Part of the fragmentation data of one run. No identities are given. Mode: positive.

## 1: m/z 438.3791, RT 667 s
m/z        Rel. Int.
55.055     41
57.069     36
89.061     74
95.084     73
96.089     71
151.073    100
277.808    14
293.800    45

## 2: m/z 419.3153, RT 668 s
m/z        Rel. Int.
57.070     36
71.084     33
103.039    5
149.023    100
150.025    18

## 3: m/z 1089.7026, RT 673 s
m/z        Rel. Int.
604.345    15
785.616    5
921.415    2
1089.704   100

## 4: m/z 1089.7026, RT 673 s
m/z        Rel. Int.
363.217    7
500.220    9
588.423    10
658.379    9
689.486    5
703.476    4
704.475    6
833.444    7
871.695    6
997.680    6
1055.697   9
1072.571   13
1074.453   4
1089.702   100

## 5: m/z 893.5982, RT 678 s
m/z        Rel. Int.
57.069     67
99.118     34
100.075    34
113.061    34
155.104    68
195.099    100
227.140    25
376.217    38
405.294    67
407.238    49
420.244    60
436.233    49
437.242    34
450.257    31
507.281    26
524.316    27
533.302    50
547.315    37
593.338    66
601.523    31
637.488    24
741.483    32

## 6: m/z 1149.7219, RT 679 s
m/z        Rel. Int.
357.050    14
467.199    24
637.088    25
1149.727   100

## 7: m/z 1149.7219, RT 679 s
m/z        Rel. Int.
289.181    12
355.066    17
357.059    14
406.296    3
774.570    26
777.455    10
777.668    13
795.572    8
815.406    4
1059.719   24
1060.752   9
1149.724   100

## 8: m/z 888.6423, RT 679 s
m/z        Rel. Int.
97.103     76
161.135    81
353.228    28
385.083    15
467.196    39
549.348    53
565.337    56
585.402    72
631.369    26
660.513    100
703.477    77
703.550    12
717.938    10
730.512    55
735.482    40
830.678    10
846.587    12

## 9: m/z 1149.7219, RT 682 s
m/z        Rel. Int.
507.093    9
599.106    16
946.969    2
1015.746   6
1117.693   16
1149.720   100

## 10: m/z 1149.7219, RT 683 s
m/z        Rel. Int.
348.206    20
357.064    41
393.220    23
401.874    26
404.343    65
483.219    49
594.458    100
596.475    23
713.509    41
744.643    42
777.475    39
778.464    48
805.522    18
806.500    61
893.483    90
923.737    32
1059.738   15
1060.735   24
1061.751   23
1062.749   22
1140.251   18
1149.730   90

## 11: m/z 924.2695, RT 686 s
m/z        Rel. Int.
223.062    16
281.049    14
297.080    6
355.073    39
356.070    6
371.100    100
372.101    32
373.104    23
429.087    93
430.086    43
431.091    14
432.094    6
445.116    31
446.122    65
446.291    5
447.130    8
504.101    5
519.136    4
520.123    7
522.125    5
725.555    13
826.503    4

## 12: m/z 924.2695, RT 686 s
m/z        Rel. Int.
67.053     13
69.071     11
73.047     100
74.050     16
84.971     7
149.062    8
207.032    10
221.086    5
265.016    5
266.997    63
267.999    42
281.048    50
282.051    17
283.044    9
284.050    5
324.994    7
341.019    38
342.020    10
343.013    27
355.070    16
356.076    13
357.068    19

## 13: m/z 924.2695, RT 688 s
m/z        Rel. Int.
73.047     24
147.065    8
207.031    12
221.084    15
223.064    13
224.065    5
266.999    16
281.051    35
282.050    9
297.078    7
341.017    43
342.018    13
343.017    13
344.011    6
355.070    100
356.070    51
357.068    21
358.063    6
371.099    8
429.087    28
430.088    11
431.085    6

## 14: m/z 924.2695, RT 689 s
m/z        Rel. Int.
73.046     51
147.066    10
207.031    8
223.063    24
266.999    31
268.995    7
281.051    56
282.050    12
283.049    6
297.086    8
341.017    50
342.016    25
355.069    100
356.071    35
357.069    24
371.102    13
372.105    7
415.038    6
429.089    36
430.089    18
431.090    8
445.124    5

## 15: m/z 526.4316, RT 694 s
m/z        Rel. Int.
57.071     100
89.059     6
232.147    16
251.075    13
315.032    28

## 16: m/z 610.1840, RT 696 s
m/z        Rel. Int.
73.046     10
73.975     6
147.063    6
221.084    28
222.080    4
281.050    12
282.050    8
284.262    4
285.043    7
355.071    100
356.069    28
357.070    16
358.068    5
371.098    6
372.113    8
373.103    4
400.983    9
416.040    5
418.028    5
610.178    7

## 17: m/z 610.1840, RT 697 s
m/z        Rel. Int.
73.046     4
81.069     9
221.084    22
224.081    8
266.997    6
281.052    13
282.051    5
283.041    4
283.255    4
297.098    7
355.069    100
356.071    48
357.069    31
358.068    7
417.035    7
489.052    8
490.055    5
578.126    5
610.181    19

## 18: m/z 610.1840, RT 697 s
m/z        Rel. Int.
69.069     9
73.047     100
110.110    6
135.104    11
146.080    6
147.064    14
148.064    9
151.042    8
208.031    6
221.085    17
222.090    15
250.965    8
267.001    36
268.993    6
269.991    5
281.054    27
282.051    15
326.968    5
328.252    7
355.069    31
356.068    17
400.984    12

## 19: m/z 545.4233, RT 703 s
m/z        Rel. Int.
57.069     13
58.073     12
73.028     11
85.098     14
95.084     18
177.127    15
306.137    15
337.250    17
381.308    2
485.381    2
489.325    11
489.387    2
543.322    2
545.423    100

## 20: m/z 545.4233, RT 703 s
m/z        Rel. Int.
55.016     9
57.069     100
58.074     22
77.006     19
86.989     8
95.087     14
103.059    11
109.101    4
115.019    6
146.112    5
198.127    12

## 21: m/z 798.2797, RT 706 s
m/z        Rel. Int.
73.046     22
107.031    13
135.062    100
136.063    12
137.060    11
138.062    11
193.051    12
194.049    11
197.078    52
198.082    8
207.030    10
253.018    8
255.013    15
267.066    10
268.066    7
269.046    12
269.061    13
270.053    11
283.099    14
346.116    10
663.333    8
663.456    8

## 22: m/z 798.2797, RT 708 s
m/z        Rel. Int.
73.045     18
135.061    52
182.048    18
197.076    100
198.076    21
199.078    15
207.030    23
210.085    14
223.061    17
267.065    15
269.048    53
270.050    15
281.243    18
283.101    54
284.103    26
285.095    14
341.013    11
345.120    34
347.124    10
355.072    11
530.456    18
737.681    21

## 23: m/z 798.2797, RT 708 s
m/z        Rel. Int.
69.072     6
73.048     7
83.084     6
107.030    11
119.029    8
121.101    7
135.062    100
136.064    9
197.078    76
198.077    10
208.031    7
210.081    6
251.036    12
253.016    11
254.019    9
267.070    18
268.069    9
269.046    13
270.053    13
271.046    10
324.986    9
663.336    6

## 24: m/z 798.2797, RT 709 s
m/z        Rel. Int.
97.102     21
135.063    40
137.042    28
149.042    31
197.078    100
221.081    25
269.046    30
283.097    46
327.205    42
345.116    72
346.108    24
347.107    31
357.116    20
404.028    23
419.136    63
420.135    36
430.086    34
491.101    36
553.118    21
554.111    23
663.337    48
704.201    21

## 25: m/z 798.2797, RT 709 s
m/z        Rel. Int.
135.061    100
153.066    5
197.078    33
198.079    8
210.084    6
269.046    8
270.051    19
283.101    9
284.094    7
329.018    8
330.077    6
341.019    6
342.017    4
345.116    13
346.119    5
532.357    6
572.431    8
663.332    6

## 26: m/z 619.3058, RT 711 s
m/z        Rel. Int.
64.977     17
175.097    7
228.204    12
311.949    2
499.367    13
579.458    7
619.309    100

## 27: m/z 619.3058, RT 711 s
m/z        Rel. Int.
187.106    8
222.078    9
239.086    7
389.227    11
499.361    16
499.734    3
500.370    7
619.304    100

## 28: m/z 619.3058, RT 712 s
m/z        Rel. Int.
86.097     15
95.084     100
109.099    42
127.073    57
237.070    26
242.188    38
284.267    31
499.360    25
562.522    26

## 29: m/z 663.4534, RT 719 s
m/z        Rel. Int.
57.070     35
327.080    6
383.138    25
384.146    8
439.202    51
440.207    29
441.205    5
495.266    100
496.268    46
497.273    7
543.380    4
551.326    18
552.333    8

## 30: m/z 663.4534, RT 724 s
m/z        Rel. Int.
57.069     24
71.084     10
295.229    8
307.113    7
311.294    24
321.184    5
327.079    9
341.143    8
383.138    43
431.340    4
439.202    100
440.205    9
495.168    5
495.267    73
496.268    98
497.268    7
543.381    6
544.389    10
551.325    22
552.328    15
604.353    7
608.382    6

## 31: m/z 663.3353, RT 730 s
m/z        Rel. Int.
60.056     5
223.134    9
228.187    6
393.020    4
439.206    4
471.253    9
495.268    9
495.435    4
497.018    7
551.327    33
552.336    22
553.339    11
607.391    65
608.099    4
608.395    29
608.536    6
616.613    13
632.511    14
663.336    100

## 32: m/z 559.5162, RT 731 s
m/z        Rel. Int.
81.068     5
89.060     29
319.259    6
395.221    6
559.513    100

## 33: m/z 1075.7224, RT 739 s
m/z        Rel. Int.
319.190    1
373.102    13
382.902    6
395.246    9
506.115    5
527.497    11
713.503    12
939.711    5
940.522    10
971.481    5
1075.719   100

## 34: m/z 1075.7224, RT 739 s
m/z        Rel. Int.
355.072    10
409.222    6
628.961    11
703.479    3
904.756    1
1022.647   2
1029.725   5
1038.893   5
1075.717   100

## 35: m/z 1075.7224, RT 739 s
m/z        Rel. Int.
69.070     100
81.068     33
96.089     48
109.102    53
177.124    44
277.211    28
363.207    39
410.220    76
464.293    11
477.323    21
635.453    19
727.475    11
729.483    37
751.438    47
893.725    7
907.545    16
939.723    16
985.723    73
986.730    21
987.724    25
1029.721   64
1075.734   87

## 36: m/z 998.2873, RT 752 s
m/z        Rel. Int.
167.062    11
281.051    18
341.015    15
355.071    33
356.069    14
357.066    12
371.057    6
371.100    100
372.102    37
373.103    8
429.089    21
430.088    20
431.088    15
445.118    52
446.120    30
447.110    6
448.118    9
503.107    35
504.101    13
505.105    23
521.134    9
594.155    7

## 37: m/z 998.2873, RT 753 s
m/z        Rel. Int.
147.063    9
223.062    7
281.050    36
297.082    28
341.016    9
355.069    23
371.102    100
372.100    43
373.097    9
429.088    44
430.083    9
431.083    16
445.119    39
446.122    37
447.118    10
463.125    6
503.106    46
504.110    11
505.105    10
519.137    10
520.141    6
963.262    8

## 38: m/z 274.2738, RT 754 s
m/z        Rel. Int.
71.085     41
88.075     4
106.088    43
121.077    4
149.022    41
149.131    17
212.237    51
274.271    100

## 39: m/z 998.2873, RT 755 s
m/z        Rel. Int.
73.047     100
74.049     16
75.044     7
147.065    37
207.030    12
209.029    5
221.083    6
223.064    7
265.014    5
266.999    45
267.998    25
268.994    9
281.051    41
282.052    9
283.049    9
326.964    6
341.017    44
342.016    12
343.014    10
355.071    33
356.070    5
357.069    7

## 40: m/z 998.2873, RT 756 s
m/z        Rel. Int.
221.085    14
223.062    20
224.059    8
281.050    16
297.081    9
355.068    49
356.070    15
371.099    100
372.102    19
372.330    6
373.098    24
415.036    11
428.961    10
429.087    25
430.092    9
445.120    55
503.103    20
504.103    18
519.137    16
597.487    14
964.250    7
998.278    9

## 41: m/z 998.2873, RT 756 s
m/z        Rel. Int.
73.046     14
147.066    14
148.063    8
209.078    7
221.079    8
223.062    8
224.063    9
281.051    42
282.054    8
299.071    7
341.018    39
342.015    10
355.069    100
356.067    22
358.070    8
371.104    12
373.094    8
429.085    33
430.085    47
431.084    15
528.330    8
659.500    9

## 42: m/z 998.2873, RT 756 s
m/z        Rel. Int.
73.047     100
74.047     11
75.043     11
147.066    17
147.116    11
148.066    12
207.030    26
223.059    10
224.060    9
267.001    38
267.996    14
281.052    35
282.056    8
341.017    82
342.021    8
343.012    9
344.014    14
355.068    36
356.071    7
357.068    13
415.032    12
676.487    7

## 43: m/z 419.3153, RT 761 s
m/z        Rel. Int.
57.071     31
58.073     32
71.085     100
93.031     16
135.084    6
149.023    61
322.215    23

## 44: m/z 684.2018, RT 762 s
m/z        Rel. Int.
73.047     100
75.042     15
97.100     14
147.064    72
149.063    18
221.084    29
222.083    12
223.078    19
265.019    12
266.998    48
267.994    11
268.976    12
269.000    22
281.050    21
324.978    13
341.021    44
342.023    14
355.068    29
390.370    15
400.983    13
413.288    14
431.089    22

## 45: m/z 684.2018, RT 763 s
m/z        Rel. Int.
73.044     15
95.087     8
133.084    13
207.029    25
259.170    4
281.053    15
341.018    31
342.015    10
355.067    60
356.073    23
399.232    8
427.302    11
429.087    100
430.090    55
431.086    22
432.083    16
489.052    8
530.408    6
654.143    6
684.199    29

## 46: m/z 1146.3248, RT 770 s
m/z        Rel. Int.
73.047     9
147.064    15
167.054    17
223.063    18
281.050    12
295.103    20
297.081    26
299.075    13
341.015    11
355.068    51
356.073    21
357.067    9
371.102    100
429.088    53
430.088    26
445.120    41
446.123    10
503.103    19
519.139    21
1111.268   9
1113.315   14
1146.316   19

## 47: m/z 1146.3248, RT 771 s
m/z        Rel. Int.
73.047     100
74.047     7
148.068    13
207.032    16
221.079    6
266.998    36
267.999    6
268.994    5
281.052    35
282.051    12
283.048    9
284.050    8
326.967    7
341.018    36
342.015    14
343.019    4
347.221    6
355.068    57
356.072    16
357.073    7
371.098    8
429.085    11

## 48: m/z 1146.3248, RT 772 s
m/z        Rel. Int.
221.083    16
223.063    17
281.049    16
297.081    19
341.018    12
355.069    100
369.120    29
371.100    77
372.104    34
429.091    60
430.091    31
431.100    12
445.121    65
446.119    54
447.116    27
503.098    14
504.106    30
505.106    12
519.138    20
877.182    16
1113.296   26
1146.330   12

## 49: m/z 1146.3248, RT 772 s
m/z        Rel. Int.
73.046     71
74.049     7
147.063    16
148.063    9
207.032    15
221.083    8
222.083    6
223.079    9
266.999    68
271.000    11
281.051    58
341.016    51
342.019    37
344.004    7
355.069    100
356.070    16
357.072    19
358.063    9
371.104    6
415.035    13
429.088    13
431.082    7

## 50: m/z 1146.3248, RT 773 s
m/z        Rel. Int.
73.046     100
147.063    37
149.061    7
207.033    13
221.087    9
223.064    7
249.988    6
267.001    61
267.999    21
268.997    6
281.051    43
282.051    20
283.052    7
326.967    14
341.018    72
342.024    17
343.020    9
355.069    76
356.066    18
357.069    13
372.102    5
429.085    10

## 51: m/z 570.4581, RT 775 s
m/z        Rel. Int.
107.901    26
109.099    37
123.941    24
133.084    100
227.207    26
265.166    62
281.247    99
321.147    28
367.779    5
397.292    22
440.430    25
523.492    23
555.524    4

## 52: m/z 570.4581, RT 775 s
m/z        Rel. Int.
89.058     100
133.084    73
133.098    40
177.072    39
191.179    7
232.215    31
259.236    61
275.266    13
377.241    6

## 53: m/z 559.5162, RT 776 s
m/z        Rel. Int.
93.068     28
95.088     28
97.099     13
123.115    51
128.070    26
133.099    25
137.129    11
165.214    4
177.164    30
216.183    30
378.261    31
559.513    100

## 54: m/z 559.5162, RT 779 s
m/z        Rel. Int.
528.487    4
559.518    100

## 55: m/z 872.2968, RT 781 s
m/z        Rel. Int.
86.096     44
135.062    50
221.084    24
269.045    64
271.092    51
281.048    73
283.097    53
284.045    20
341.020    35
343.065    100
344.068    50
345.068    24
345.117    71
346.119    61
403.026    26
417.083    22
419.132    59
420.133    25
432.139    28
484.146    35
493.152    58
495.150    25

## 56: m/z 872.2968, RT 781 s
m/z        Rel. Int.
57.017     12
57.069     8
73.048     18
93.072     7
135.062    100
136.065    24
147.064    20
181.047    9
193.048    83
197.080    24
198.077    19
207.028    12
209.081    16
210.080    8
267.068    17
268.066    11
269.051    25
281.049    15
328.030    14
329.025    14
343.067    13
367.284    11

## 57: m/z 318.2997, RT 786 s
m/z        Rel. Int.
59.071     11
221.156    9
256.265    73
318.298    100

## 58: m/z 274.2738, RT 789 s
m/z        Rel. Int.
106.086    59
257.264    22
274.270    100

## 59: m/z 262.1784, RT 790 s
m/z        Rel. Int.
57.071     55
69.034     100
161.096    96
189.090    45

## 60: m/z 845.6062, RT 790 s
m/z        Rel. Int.
271.205    85
403.250    96
441.352    60
450.301    17
475.312    37
477.323    21
492.342    98
493.376    51
514.365    23
546.389    20
547.382    72
574.381    43
575.505    32
619.428    67
657.483    35
658.477    79
687.470    73
688.479    49
689.488    70
703.473    43
799.600    100
799.802    16

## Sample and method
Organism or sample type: Tunicata
MS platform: 6545 Q-TOF LC/MS
Preparation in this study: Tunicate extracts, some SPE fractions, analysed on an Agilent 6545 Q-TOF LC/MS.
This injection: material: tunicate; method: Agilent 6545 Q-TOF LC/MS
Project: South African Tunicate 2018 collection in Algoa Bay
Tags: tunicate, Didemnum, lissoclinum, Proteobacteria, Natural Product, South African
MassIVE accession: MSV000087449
